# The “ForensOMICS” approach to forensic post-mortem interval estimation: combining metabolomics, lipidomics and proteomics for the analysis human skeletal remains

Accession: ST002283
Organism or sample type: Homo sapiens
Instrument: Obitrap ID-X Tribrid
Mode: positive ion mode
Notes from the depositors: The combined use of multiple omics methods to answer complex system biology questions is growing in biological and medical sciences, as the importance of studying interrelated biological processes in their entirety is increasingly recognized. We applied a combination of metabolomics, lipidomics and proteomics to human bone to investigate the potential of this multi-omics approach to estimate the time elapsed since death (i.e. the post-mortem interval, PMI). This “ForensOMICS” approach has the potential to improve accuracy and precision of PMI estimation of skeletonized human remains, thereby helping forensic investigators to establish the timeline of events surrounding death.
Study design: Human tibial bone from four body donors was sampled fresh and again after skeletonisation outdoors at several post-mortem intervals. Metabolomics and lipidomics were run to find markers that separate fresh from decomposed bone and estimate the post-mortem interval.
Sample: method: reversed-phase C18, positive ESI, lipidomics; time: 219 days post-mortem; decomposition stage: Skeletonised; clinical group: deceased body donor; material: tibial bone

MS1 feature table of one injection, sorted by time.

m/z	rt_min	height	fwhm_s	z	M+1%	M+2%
602.5163	8.39	2.0e5	3	-	-	-
451.5004	8.40	8.0e5	6	1	37	-
670.6307	8.41	5.7e5	6	1	52	-
578.5528	8.41	3.1e5	7	-	-	-
369.3533	8.41	2.7e5	5	-	-	-
668.9860	8.41	2.7e5	12	-	-	-
910.1270	8.41	2.3e5	6	-	-	-
718.5293	8.41	1.9e5	14	-	-	-
946.6573	8.41	1.9e5	10	-	-	-
818.6629	8.41	1.9e5	4	-	-	-
727.6256	8.42	6.9e5	12	-	-	-
693.6161	8.42	5.6e5	5	1	70	-
821.6078	8.42	2.1e5	22	-	-	-
648.5736	8.43	3.8e5	6	1	64	-
967.3198	8.44	4.2e5	5	1	97	53
754.5788	8.45	4.4e5	7	-	-	-
966.3191	8.45	4.2e5	5	-	-	-
772.6827	8.45	3.7e5	16	1	58	-
789.6236	8.47	7.6e5	6	-	-	-
725.5535	8.47	7.1e5	5	1	45	23
758.5172	8.47	5.3e5	6	1	48	-
594.9484	8.47	3.1e5	31	-	-	-
856.6833	8.47	2.5e5	7	-	-	-
717.5922	8.47	2.4e5	5	-	-	-
755.5816	8.48	2.6e5	9	-	-	-
765.5447	8.49	3.6e5	5	1	56	-
632.5995	8.49	3.5e5	5	1	65	-
743.5633	8.50	6.2e5	5	1	32	-
774.6973	8.50	3.9e5	7	1	44	-
711.6306	8.50	3.5e5	8	1	35	-
431.3895	8.50	3.3e5	6	-	-	-
731.5408	8.50	3.1e5	5	-	-	-
794.6105	8.50	3.1e5	5	1	53	-
577.4822	8.50	2.1e5	7	-	-	-
1126.8330	8.50	2.0e5	31	-	-	-
378.3322	8.50	1.9e5	35	-	-	-
619.4406	8.50	1.9e5	22	-	-	-
752.5189	8.50	1.8e5	30	-	-	-
1185.8517	8.52	2.7e5	23	-	-	-
544.5106	8.53	2.3e5	5	-	-	-
